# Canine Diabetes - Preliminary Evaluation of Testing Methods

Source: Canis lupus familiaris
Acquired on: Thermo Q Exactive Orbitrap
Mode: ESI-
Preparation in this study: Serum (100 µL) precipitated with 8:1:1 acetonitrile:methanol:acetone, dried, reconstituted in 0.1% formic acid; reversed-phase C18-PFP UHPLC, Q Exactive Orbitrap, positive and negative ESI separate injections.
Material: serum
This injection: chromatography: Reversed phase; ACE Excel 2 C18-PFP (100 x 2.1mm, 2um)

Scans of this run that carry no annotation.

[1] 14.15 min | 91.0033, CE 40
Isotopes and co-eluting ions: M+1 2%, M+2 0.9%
(65.014, 100),(89.173, 55),(70.421, 53),(55.690, 50),(55.668, 47)

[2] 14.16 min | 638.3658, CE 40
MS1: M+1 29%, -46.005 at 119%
(116.929, 100),(115.040, 89),(59.013, 61),(255.233, 24),(578.336, 15),(78.959, 13),(92.082, 13),(97.031, 12),(168.043, 12),(72.954, 12)

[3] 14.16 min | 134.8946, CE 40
(134.895, 100),(99.926, 8)

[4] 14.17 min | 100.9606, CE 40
(100.961, 100),(83.930, 8)

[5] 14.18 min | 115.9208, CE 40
(99.926, 100),(97.931, 8)

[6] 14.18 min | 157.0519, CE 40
(157.051, 100),(130.041, 71),(89.024, 66),(114.934, 62),(57.975, 56),(117.988, 54),(67.953, 52),(86.071, 51)

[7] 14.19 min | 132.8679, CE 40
(132.868, 100),(65.014, 3),(106.041, 2),(97.931, 1),(91.030, 1)

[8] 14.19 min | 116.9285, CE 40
(116.929, 100),(99.926, 34),(100.926, 1)

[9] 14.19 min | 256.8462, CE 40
(116.929, 100),(99.926, 10)

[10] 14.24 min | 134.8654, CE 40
(134.866, 100),(99.926, 29)

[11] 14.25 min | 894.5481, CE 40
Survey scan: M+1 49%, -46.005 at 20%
(112.986, 100),(92.085, 90),(443.471, 12),(770.927, 11),(484.156, 11),(433.111, 10),(553.476, 10),(470.255, 10),(342.688, 10),(350.198, 9)

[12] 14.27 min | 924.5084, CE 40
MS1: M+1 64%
(116.929, 100),(99.925, 5),(499.949, 4),(901.642, 3),(92.082, 3),(635.073, 3),(114.934, 3)

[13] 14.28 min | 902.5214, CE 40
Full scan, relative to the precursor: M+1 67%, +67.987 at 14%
(116.929, 100),(99.925, 4),(92.087, 3),(92.082, 3),(117.930, 3)

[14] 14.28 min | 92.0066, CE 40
(65.014, 100)

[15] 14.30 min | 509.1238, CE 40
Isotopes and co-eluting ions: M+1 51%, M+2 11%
(99.926, 100),(177.903, 77),(509.124, 74),(115.921, 34),(189.913, 21),(113.895, 19)

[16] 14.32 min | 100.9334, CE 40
(100.933, 100),(92.082, 2),(83.930, 1)

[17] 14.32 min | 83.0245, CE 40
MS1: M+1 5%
(83.025, 100),(66.959, 2),(61.878, 1)

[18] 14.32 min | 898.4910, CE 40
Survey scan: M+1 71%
(116.929, 100),(99.926, 6),(112.986, 6)

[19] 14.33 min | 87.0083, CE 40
(87.008, 100),(73.198, 15),(82.149, 14),(75.187, 13),(75.471, 12)

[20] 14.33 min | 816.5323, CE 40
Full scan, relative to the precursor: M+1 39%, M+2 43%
(92.084, 100),(303.234, 36),(255.233, 20),(766.539, 12),(78.959, 11),(693.321, 9),(246.990, 8)

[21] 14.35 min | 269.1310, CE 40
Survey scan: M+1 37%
(62.964, 100),(92.086, 39),(269.131, 29),(92.081, 12),(117.947, 6)

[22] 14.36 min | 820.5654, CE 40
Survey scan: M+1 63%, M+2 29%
(116.929, 100),(279.234, 93),(283.268, 67),(471.930, 54),(92.086, 52),(237.278, 44),(147.817, 39)

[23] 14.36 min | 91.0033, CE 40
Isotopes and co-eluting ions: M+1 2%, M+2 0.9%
(65.014, 100),(84.726, 54),(51.102, 53),(58.156, 52),(53.446, 50),(51.034, 48),(53.333, 46)

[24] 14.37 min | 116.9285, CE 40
(116.929, 100),(99.926, 36),(100.925, 1)

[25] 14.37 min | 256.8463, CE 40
(116.929, 100),(99.926, 8)

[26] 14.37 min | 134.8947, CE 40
(134.895, 100),(99.926, 7)

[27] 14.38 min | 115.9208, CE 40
(99.926, 100),(97.931, 8)

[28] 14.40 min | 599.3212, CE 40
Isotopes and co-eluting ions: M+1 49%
(283.265, 100),(78.959, 75),(152.996, 75),(599.316, 53),(171.890, 48),(92.085, 42)

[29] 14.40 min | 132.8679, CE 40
(132.868, 100),(65.014, 1),(97.931, 1)

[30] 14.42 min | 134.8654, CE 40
(134.866, 100),(99.926, 26)

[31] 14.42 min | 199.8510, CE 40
(99.926, 100),(199.851, 100),(162.839, 11),(158.085, 9),(181.894, 9)

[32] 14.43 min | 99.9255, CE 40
(99.926, 100),(97.931, 7),(83.931, 1)

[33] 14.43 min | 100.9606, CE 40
(100.961, 100),(83.930, 7)

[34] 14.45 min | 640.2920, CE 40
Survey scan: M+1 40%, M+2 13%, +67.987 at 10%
(116.929, 100),(99.926, 6)

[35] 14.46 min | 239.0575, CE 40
(223.029, 100),(207.042, 15),(74.990, 15),(93.001, 14),(91.022, 9),(197.792, 7),(116.929, 7),(132.100, 7)

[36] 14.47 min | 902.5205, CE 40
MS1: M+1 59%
(116.929, 100),(99.926, 3),(280.832, 2)

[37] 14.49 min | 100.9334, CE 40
(100.933, 100),(92.081, 1),(83.930, 1),(92.087, 1)

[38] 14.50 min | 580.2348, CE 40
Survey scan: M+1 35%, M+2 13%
(78.959, 100),(152.996, 50),(580.237, 27),(196.894, 25),(283.265, 21),(99.926, 17),(179.893, 15),(180.900, 10),(181.908, 10),(115.921, 9)

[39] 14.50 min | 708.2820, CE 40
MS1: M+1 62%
(116.929, 100),(604.919, 3),(704.452, 3),(245.134, 3),(390.021, 3),(274.127, 3),(132.169, 3),(243.843, 3)

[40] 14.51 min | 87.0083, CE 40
(87.008, 100),(62.844, 13)

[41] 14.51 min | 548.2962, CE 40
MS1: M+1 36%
(283.265, 100),(480.312, 31),(78.959, 29),(92.081, 23),(92.087, 15),(196.038, 8)

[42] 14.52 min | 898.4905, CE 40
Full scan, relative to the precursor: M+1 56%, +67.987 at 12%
(116.929, 100),(99.926, 6),(112.986, 4),(92.087, 4),(92.081, 3)

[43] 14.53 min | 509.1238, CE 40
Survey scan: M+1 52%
(99.926, 100),(509.129, 69),(177.904, 40),(283.265, 31),(177.941, 27),(115.921, 23),(157.174, 21),(238.231, 20),(234.078, 20),(210.117, 19)

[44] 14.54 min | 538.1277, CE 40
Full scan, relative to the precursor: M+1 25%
(92.084, 100),(99.926, 93),(118.925, 19),(525.361, 14),(409.878, 14),(53.894, 13)

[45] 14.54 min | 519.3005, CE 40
(92.083, 100),(96.960, 97),(377.200, 35),(297.241, 15),(519.299, 14),(239.280, 10)

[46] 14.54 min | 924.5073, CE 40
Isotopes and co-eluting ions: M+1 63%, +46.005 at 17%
(116.929, 100),(99.925, 12),(604.623, 3),(888.408, 3),(186.897, 2),(141.056, 2)

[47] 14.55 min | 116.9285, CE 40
(116.929, 100),(99.926, 35),(100.926, 1)

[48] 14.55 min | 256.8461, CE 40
(116.929, 100),(92.085, 11),(99.926, 7)

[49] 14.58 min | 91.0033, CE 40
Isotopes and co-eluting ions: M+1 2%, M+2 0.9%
(65.014, 100),(74.045, 36),(75.002, 36)

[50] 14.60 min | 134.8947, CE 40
(134.895, 100),(99.926, 7),(65.014, 1)

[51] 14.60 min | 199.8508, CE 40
(199.851, 100),(99.926, 69),(92.083, 17),(59.986, 12)

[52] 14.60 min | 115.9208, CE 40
(99.926, 100),(97.931, 8),(89.014, 2)

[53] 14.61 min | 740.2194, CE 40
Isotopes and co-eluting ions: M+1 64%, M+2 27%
(116.929, 100),(99.926, 4),(427.428, 4),(216.925, 4),(265.238, 4),(251.755, 3),(358.227, 3),(329.381, 3),(320.364, 3)

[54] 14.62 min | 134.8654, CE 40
(134.866, 100),(99.926, 7),(65.014, 2)

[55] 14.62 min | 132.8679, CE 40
(132.868, 100),(65.014, 1),(92.084, 1),(91.030, 1),(106.041, 1)

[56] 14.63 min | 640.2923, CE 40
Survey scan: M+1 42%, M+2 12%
(116.929, 100),(99.926, 6)

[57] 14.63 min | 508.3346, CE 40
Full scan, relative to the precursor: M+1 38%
(283.265, 100),(78.959, 33),(508.342, 21),(224.069, 9),(168.043, 4),(152.996, 2),(422.875, 2)

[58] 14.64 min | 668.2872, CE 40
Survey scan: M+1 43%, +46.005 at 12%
(115.921, 100),(100.933, 97),(144.924, 29),(78.959, 11),(114.032, 5),(533.179, 5),(63.913, 5),(91.094, 5)

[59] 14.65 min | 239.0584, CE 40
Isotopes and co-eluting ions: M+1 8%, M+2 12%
(223.029, 100),(74.990, 18),(91.022, 17),(93.001, 16),(207.042, 7),(149.010, 6),(139.040, 4),(92.082, 4),(168.003, 3),(71.931, 3)

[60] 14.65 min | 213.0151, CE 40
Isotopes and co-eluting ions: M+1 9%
(197.992, 100),(92.084, 31),(213.015, 14),(118.925, 12),(202.766, 8),(168.911, 7),(158.208, 7),(146.940, 7),(106.041, 7),(97.048, 7)

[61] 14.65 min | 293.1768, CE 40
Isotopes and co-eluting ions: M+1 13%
(96.960, 100),(136.090, 54),(293.179, 44),(193.162, 42),(180.063, 33),(221.155, 32),(173.199, 28)

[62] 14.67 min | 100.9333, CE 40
(100.933, 100),(92.084, 3),(83.930, 1)

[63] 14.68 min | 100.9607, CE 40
(100.961, 100),(83.930, 6)

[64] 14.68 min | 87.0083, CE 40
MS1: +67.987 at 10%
(87.009, 100),(83.519, 14)

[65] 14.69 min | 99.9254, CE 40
(99.926, 100),(92.082, 6),(97.931, 4),(92.088, 2)

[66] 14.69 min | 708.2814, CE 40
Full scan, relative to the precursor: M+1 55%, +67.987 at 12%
(116.929, 100),(184.916, 4),(92.086, 3)

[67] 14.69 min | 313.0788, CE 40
(91.022, 100),(92.084, 87),(93.001, 41),(74.990, 39),(110.139, 9),(59.914, 8)

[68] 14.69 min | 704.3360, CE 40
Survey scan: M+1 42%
(112.986, 100),(628.542, 9),(559.163, 8),(565.665, 8)

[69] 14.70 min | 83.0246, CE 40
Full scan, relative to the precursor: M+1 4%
(83.025, 100),(82.954, 35)

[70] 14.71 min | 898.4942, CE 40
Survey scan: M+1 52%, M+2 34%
(116.929, 100),(99.926, 6)

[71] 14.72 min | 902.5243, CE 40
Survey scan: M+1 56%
(116.929, 100),(92.082, 7),(99.925, 4),(92.087, 3),(292.886, 3),(693.843, 3),(388.459, 3),(251.156, 2),(289.001, 2),(268.739, 2)

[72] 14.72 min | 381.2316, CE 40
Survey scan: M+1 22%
(96.960, 100),(381.231, 76),(211.909, 14),(266.828, 14),(83.980, 13)

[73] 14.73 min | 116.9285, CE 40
(116.929, 100),(99.926, 33),(92.082, 1),(100.926, 1)

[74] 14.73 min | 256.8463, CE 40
(116.929, 100),(99.925, 10),(92.083, 8),(75.008, 2),(118.995, 2),(117.928, 2),(130.828, 2)

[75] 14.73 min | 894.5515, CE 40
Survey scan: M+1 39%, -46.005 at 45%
(112.986, 100),(128.744, 10),(132.107, 9),(264.503, 8),(82.394, 8),(65.309, 8)

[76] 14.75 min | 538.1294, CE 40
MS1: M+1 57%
(99.926, 100),(474.133, 29),(141.042, 21),(144.164, 19),(143.078, 18)

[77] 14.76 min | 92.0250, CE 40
(65.014, 100),(92.025, 57)

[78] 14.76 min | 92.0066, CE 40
(65.014, 100)

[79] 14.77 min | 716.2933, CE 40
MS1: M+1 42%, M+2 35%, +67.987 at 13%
(90.933, 100),(92.084, 71),(146.924, 40),(102.933, 18),(130.940, 12),(78.959, 10),(247.845, 8),(241.851, 8),(348.191, 7),(266.819, 7)

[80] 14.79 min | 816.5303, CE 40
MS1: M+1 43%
(92.086, 100),(303.235, 52),(92.080, 27),(255.233, 23),(78.959, 21),(766.540, 16),(609.552, 12),(811.291, 12),(122.116, 11),(494.180, 11)

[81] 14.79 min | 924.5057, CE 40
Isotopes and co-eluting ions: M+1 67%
(116.929, 100),(92.084, 22),(112.985, 3),(99.926, 3),(108.070, 2),(217.747, 2),(185.827, 2)

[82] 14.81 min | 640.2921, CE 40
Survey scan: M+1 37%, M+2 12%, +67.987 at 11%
(116.929, 100),(99.926, 6)

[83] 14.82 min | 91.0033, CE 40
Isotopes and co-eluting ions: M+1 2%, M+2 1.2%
(65.014, 100),(52.379, 30),(57.853, 26)

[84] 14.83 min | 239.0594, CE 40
(223.029, 100),(91.022, 16),(74.990, 14),(93.001, 12),(149.010, 9),(206.998, 5)

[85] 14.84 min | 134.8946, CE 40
(134.895, 100),(99.926, 7),(92.081, 1)

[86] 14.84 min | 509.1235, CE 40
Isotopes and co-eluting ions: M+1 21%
(92.082, 100),(99.925, 83),(509.124, 54),(92.088, 46),(283.265, 22),(177.903, 21),(97.016, 16),(194.906, 16),(323.652, 16),(91.086, 15)

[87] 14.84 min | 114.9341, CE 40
(114.934, 100),(97.931, 35),(68.995, 1)

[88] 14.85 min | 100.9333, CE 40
(100.933, 100),(92.084, 2),(83.930, 1)

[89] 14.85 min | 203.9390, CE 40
(106.041, 100),(92.085, 8),(60.043, 7),(72.748, 7),(74.209, 7),(178.627, 7),(54.762, 7),(63.555, 7),(65.576, 7),(68.484, 6)

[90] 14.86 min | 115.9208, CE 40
(99.926, 100),(97.931, 9)

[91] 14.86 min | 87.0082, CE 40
(87.008, 100),(65.231, 25),(62.292, 22)

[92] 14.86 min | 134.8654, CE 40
(134.866, 100),(99.926, 30)

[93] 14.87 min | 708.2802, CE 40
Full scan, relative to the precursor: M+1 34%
(116.929, 100),(271.986, 4),(292.799, 4),(376.247, 4),(184.917, 4),(123.020, 3),(68.056, 3)

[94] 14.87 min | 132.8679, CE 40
(132.868, 100),(106.041, 1),(52.032, 1)

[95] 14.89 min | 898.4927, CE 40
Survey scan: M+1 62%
(116.929, 100),(99.926, 6),(112.986, 4)

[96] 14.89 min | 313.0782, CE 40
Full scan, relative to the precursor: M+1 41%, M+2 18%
(91.022, 100),(74.990, 40),(93.001, 37),(92.082, 8),(99.054, 6)

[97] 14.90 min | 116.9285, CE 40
(116.929, 100),(99.926, 33),(92.082, 1),(100.926, 1)

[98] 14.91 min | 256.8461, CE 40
(116.929, 100),(99.926, 11)

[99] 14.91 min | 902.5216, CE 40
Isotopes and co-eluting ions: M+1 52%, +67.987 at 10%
(116.929, 100),(99.926, 7),(117.929, 2)

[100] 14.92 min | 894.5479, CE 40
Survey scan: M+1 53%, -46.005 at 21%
(112.986, 100),(813.852, 10),(454.500, 10),(89.033, 9),(418.390, 9),(92.085, 9),(172.896, 8)
